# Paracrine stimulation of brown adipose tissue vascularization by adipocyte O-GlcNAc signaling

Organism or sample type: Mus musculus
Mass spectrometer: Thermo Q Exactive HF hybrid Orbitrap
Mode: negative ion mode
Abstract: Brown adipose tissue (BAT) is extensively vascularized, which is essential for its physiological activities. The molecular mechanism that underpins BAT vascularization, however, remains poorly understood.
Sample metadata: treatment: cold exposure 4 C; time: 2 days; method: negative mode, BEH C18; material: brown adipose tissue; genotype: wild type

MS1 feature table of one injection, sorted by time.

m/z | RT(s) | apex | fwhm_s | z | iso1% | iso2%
614.3482 | 593 | 8.1e4 | 2 | - | - | -
117.0194 | 593 | 4.1e4 | 10 | - | - | -
284.2674 | 593 | 2.3e4 | 10 | - | - | -
135.0848 | 593 | 3.0e5 | 3 | - | - | -
392.3166 | 593 | 1.2e5 | 3 | - | - | -
530.3011 | 593 | 9.1e4 | 4 | - | - | -
145.0507 | 593 | 5.0e4 | 16 | - | - | -
256.2361 | 593 | 4.0e4 | 16 | - | - | -
224.0692 | 593 | 3.9e4 | 3 | - | - | -
185.0820 | 593 | 3.1e4 | 53 | - | - | -
677.4573 | 594 | 2.5e5 | 4 | 1 | 49 | 17
328.2463 | 594 | 2.0e5 | 4 | - | - | -
82.0613 | 594 | 1.8e5 | 3 | - | - | -
1035.6644 | 594 | 1.4e5 | 3 | - | - | -
191.1805 | 594 | 1.2e5 | 3 | - | - | -
208.2469 | 594 | 1.0e5 | 9 | - | - | -
135.0864 | 594 | 9.3e4 | 3 | - | - | -
659.5084 | 594 | 8.8e4 | 4 | - | - | -
373.2384 | 594 | 8.0e4 | 3 | - | - | -
890.5545 | 594 | 7.8e4 | 2 | - | - | -
82.3113 | 594 | 6.6e4 | 2 | - | - | -
325.6107 | 594 | 6.0e4 | 3 | - | - | -
135.3355 | 594 | 5.9e4 | 2 | - | - | -
229.1960 | 594 | 5.8e4 | 3 | - | - | -
326.8056 | 594 | 5.7e4 | 3 | - | - | -
328.8673 | 594 | 5.3e4 | 3 | - | - | -
557.3209 | 594 | 4.0e4 | 5 | - | - | -
469.2667 | 594 | 3.1e4 | 5 | - | - | -
855.5992 | 594 | 3.1e4 | 5 | - | - | -
72.8323 | 594 | 2.5e4 | 2 | - | - | -
147.0300 | 594 | 2.2e4 | 7 | - | - | -
427.1581 | 595 | 3.5e4 | 4 | - | - | -
532.2984 | 595 | 3.4e4 | 4 | - | - | -
130.0510 | 595 | 2.8e4 | 232 | - | - | -
144.9648 | 595 | 2.6e4 | 92 | - | - | -
520.2647 | 595 | 2.0e5 | 3 | - | - | -
113.0714 | 595 | 1.3e5 | 2 | - | - | -
412.2101 | 595 | 6.3e4 | 4 | - | - | -
610.3384 | 596 | 5.4e4 | 4 | - | - | -
179.0350 | 596 | 5.4e4 | 17 | - | - | -
854.5945 | 596 | 3.3e4 | 3 | - | - | -
898.5817 | 596 | 3.1e4 | 2 | - | - | -
631.4744 | 596 | 1.4e5 | 2 | - | - | -
354.3012 | 596 | 1.3e5 | 2 | - | - | -
489.2769 | 596 | 1.0e5 | 2 | - | - | -
531.2696 | 596 | 9.8e4 | 2 | - | - | -
127.0150 | 596 | 2.4e4 | 14 | - | - | -
301.7787 | 597 | 1.5e5 | 2 | - | - | -
304.6975 | 597 | 1.4e5 | 2 | - | - | -
653.4561 | 597 | 6.3e4 | 2 | - | - | -
635.5086 | 598 | 2.0e5 | 3 | - | - | -
349.2384 | 598 | 1.7e5 | 2 | - | - | -
76.0611 | 598 | 1.4e5 | 3 | - | - | -
259.2429 | 598 | 1.1e5 | 2 | - | - | -
304.6904 | 598 | 7.2e4 | 2 | - | - | -
291.2333 | 598 | 5.8e4 | 2 | - | - | -
76.3112 | 598 | 4.9e4 | 2 | - | - | -
114.0561 | 598 | 2.8e4 | 12 | - | - | -
277.1808 | 598 | 1.5e5 | 38 | - | - | -
412.2888 | 598 | 1.5e5 | 2 | - | - | -
141.5886 | 598 | 1.4e5 | 3 | - | - | -
241.2173 | 598 | 8.6e4 | 5 | - | - | -
168.9894 | 598 | 6.3e4 | 187 | - | - | -
112.0517 | 598 | 4.5e4 | 209 | - | - | -
303.5932 | 599 | 1.9e5 | 2 | - | - | -
215.0925 | 599 | 9.5e4 | 29 | - | - | -
594.3409 | 599 | 7.6e4 | 2 | - | - | -
277.9479 | 599 | 2.7e5 | 3 | - | - | -
280.5264 | 599 | 2.5e5 | 3 | - | - | -
788.5269 | 599 | 1.5e5 | 7 | 1 | 61 | -
592.3620 | 599 | 1.2e5 | 3 | - | - | -
126.9051 | 599 | 8.5e4 | 198 | - | - | -
294.1788 | 599 | 7.8e4 | 29 | - | - | -
437.2674 | 599 | 7.5e4 | 3 | - | - | -
367.2314 | 599 | 7.4e4 | 3 | - | - | -
122.0329 | 599 | 7.3e4 | 7 | - | - | -
451.2825 | 599 | 6.6e4 | 5 | - | - | -
278.2208 | 599 | 4.9e4 | 8 | - | - | -
179.0561 | 599 | 4.2e4 | 14 | - | - | -
700.5307 | 599 | 3.4e4 | 8 | - | - | -
748.5233 | 599 | 3.4e4 | 8 | - | - | -
353.2153 | 600 | 2.5e5 | 3 | - | - | -
766.5427 | 600 | 2.4e5 | 3 | - | - | -
302.9859 | 600 | 2.3e5 | 2 | - | - | -
119.5767 | 600 | 2.2e5 | 3 | - | - | -
764.5269 | 600 | 2.2e5 | 4 | 1 | 45 | -
614.2706 | 600 | 2.2e5 | 3 | - | - | -
282.2403 | 600 | 2.1e5 | 3 | - | - | -
581.4561 | 600 | 2.0e5 | 2 | - | - | -
365.2364 | 600 | 2.0e5 | 2 | - | - | -
742.5410 | 600 | 2.0e5 | 5 | 1 | 43 | -
421.2265 | 600 | 1.9e5 | 5 | - | - | -
633.5112 | 600 | 1.9e5 | 3 | - | - | -
379.1580 | 600 | 1.7e5 | 5 | - | - | -
477.5868 | 600 | 1.7e5 | 2 | - | - | -
714.5096 | 600 | 1.6e5 | 3 | 1 | 48 | -
280.5193 | 600 | 1.3e5 | 3 | - | - | -
119.8262 | 600 | 1.2e5 | 2 | - | - | -
70.3111 | 600 | 1.0e5 | 3 | - | - | -
180.0336 | 600 | 9.0e4 | 3 | - | - | -
322.1143 | 600 | 8.9e4 | 3 | - | - | -
317.2067 | 600 | 8.4e4 | 3 | - | - | -
280.8439 | 600 | 8.3e4 | 3 | - | - | -
96.9696 | 600 | 7.9e4 | 3 | - | - | -
1000.6453 | 600 | 7.5e4 | 2 | - | - | -
323.1684 | 600 | 6.8e4 | 2 | - | - | -
337.2049 | 600 | 6.4e4 | 3 | - | - | -
279.9186 | 600 | 2.6e5 | 3 | - | - | -
315.2092 | 600 | 2.2e5 | 3 | - | - | -
293.1792 | 600 | 1.8e5 | 3 | - | - | -
277.9547 | 600 | 1.5e5 | 3 | - | - | -
367.2853 | 600 | 1.4e5 | 5 | - | - | -
206.9702 | 600 | 1.1e5 | 4 | - | - | -
338.1970 | 600 | 9.0e4 | 11 | - | - | -
77.7935 | 600 | 8.5e4 | 2 | - | - | -
269.1307 | 600 | 8.5e4 | 7 | - | - | -
81.2975 | 600 | 8.0e4 | 3 | - | - | -
393.1853 | 600 | 8.0e4 | 3 | - | - | -
84.8015 | 600 | 7.8e4 | 2 | - | - | -
309.1737 | 600 | 7.0e4 | 5 | - | - | -
152.9865 | 600 | 5.1e4 | 5 | - | - | -
380.3170 | 601 | 2.2e5 | 2 | - | - | -
415.2075 | 601 | 1.6e5 | 5 | - | - | -
509.3678 | 601 | 1.4e5 | 3 | - | - | -
149.8341 | 601 | 1.2e5 | 2 | - | - | -
735.2973 | 601 | 1.1e5 | 2 | - | - | -
611.5095 | 601 | 9.5e4 | 4 | 1 | 48 | -
492.3618 | 601 | 9.5e4 | 6 | - | - | -
181.0718 | 601 | 8.9e4 | 172 | - | - | -
395.2623 | 601 | 8.7e4 | 6 | - | - | -
229.1444 | 601 | 7.3e4 | 5 | - | - | -
379.2694 | 601 | 7.3e4 | 5 | - | - | -
125.0010 | 601 | 6.7e4 | 6 | - | - | -
142.0510 | 601 | 5.1e4 | 23 | - | - | -
381.2469 | 601 | 5.0e4 | 4 | - | - | -
101.9337 | 601 | 4.8e4 | 11 | - | - | -
459.2934 | 601 | 1.8e5 | 3 | - | - | -
344.2806 | 601 | 1.7e5 | 2 | - | - | -
402.3013 | 601 | 1.5e5 | 2 | - | - | -
492.3092 | 601 | 1.3e5 | 3 | - | - | -
187.0976 | 601 | 5.8e4 | 34 | - | - | -
489.2980 | 602 | 1.6e5 | 4 | - | - | -
522.3192 | 602 | 1.5e5 | 3 | - | - | -
116.0717 | 602 | 8.8e4 | 448 | - | - | -
870.5507 | 602 | 7.8e4 | 9 | - | - | -
295.2275 | 602 | 5.0e4 | 17 | - | - | -
590.3464 | 602 | 3.0e4 | 2 | - | - | -
470.3762 | 602 | 2.7e4 | 2 | - | - | -
483.1950 | 602 | 2.7e4 | 4 | - | - | -
325.2747 | 603 | 3.0e5 | 3 | 1 | 22 | -
421.2723 | 603 | 1.2e5 | 3 | - | - | -
368.3168 | 603 | 1.0e5 | 3 | - | - | -
624.3531 | 603 | 1.0e5 | 4 | 1 | 35 | -
579.2915 | 603 | 4.5e4 | 2 | - | - | -
447.3075 | 603 | 3.7e4 | 2 | - | - | -
171.1028 | 603 | 3.4e4 | 14 | - | - | -
353.3059 | 603 | 2.2e4 | 2 | - | - | -
171.0776 | 603 | 1.8e4 | 172 | - | - | -
484.9538 | 603 | 1.8e4 | 6 | - | - | -
213.1132 | 603 | 1.3e4 | 14 | - | - | -
592.3234 | 603 | 5.5e4 | 2 | - | - | -
938.5363 | 603 | 2.7e4 | 8 | 1 | 52 | -
141.0194 | 603 | 1.6e4 | 13 | - | - | -
99.9258 | 603 | 1.6e4 | 26 | - | - | -
136.0405 | 603 | 1.6e4 | 6 | - | - | -
243.1963 | 603 | 1.2e4 | 14 | - | - | -
82.3136 | 604 | 3.0e5 | 3 | - | - | -
365.2251 | 604 | 1.9e5 | 2 | - | - | -
465.2229 | 604 | 1.5e5 | 3 | 1 | 23 | -
82.3143 | 604 | 8.3e4 | 3 | - | - | -
82.5644 | 604 | 7.4e4 | 3 | - | - | -
414.2260 | 604 | 6.6e4 | 6 | 1 | 32 | -
659.5055 | 604 | 5.7e4 | 2 | - | - | -
367.2219 | 604 | 5.3e4 | 2 | - | - | -
469.3102 | 604 | 5.0e4 | 2 | - | - | -
341.2482 | 604 | 4.9e4 | 3 | - | - | -
681.4891 | 604 | 3.9e4 | 4 | - | - | -
662.5271 | 604 | 3.7e4 | 2 | - | - | -
355.3219 | 604 | 3.3e4 | 2 | - | - | -
464.3141 | 604 | 2.7e4 | 2 | - | - | -
82.5652 | 604 | 2.0e4 | 4 | - | - | -
675.5414 | 604 | 1.8e4 | 4 | - | - | -
255.1964 | 604 | 1.7e4 | 4 | - | - | -
154.0511 | 604 | 1.4e4 | 13 | - | - | -
147.0664 | 604 | 1.4e4 | 7 | - | - | -
109.0726 | 605 | 1.4e5 | 3 | - | - | -
328.8435 | 605 | 6.1e4 | 2 | - | - | -
661.5242 | 605 | 4.8e4 | 3 | - | - | -
137.0245 | 605 | 4.7e4 | 16 | - | - | -
625.3376 | 605 | 4.2e4 | 2 | - | - | -
533.2096 | 605 | 4.0e4 | 2 | - | - | -
109.0738 | 605 | 4.0e4 | 3 | - | - | -
429.1738 | 605 | 2.9e4 | 2 | - | - | -
173.0819 | 605 | 2.6e4 | 15 | - | - | -
330.2660 | 605 | 2.5e4 | 4 | - | - | -
327.6040 | 605 | 2.3e4 | 4 | - | - | -
387.2070 | 605 | 2.0e4 | 5 | - | - | -
208.1455 | 605 | 1.5e4 | 14 | - | - | -
127.0401 | 605 | 1.5e4 | 14 | - | - | -
221.0819 | 605 | 1.4e4 | 12 | - | - | -
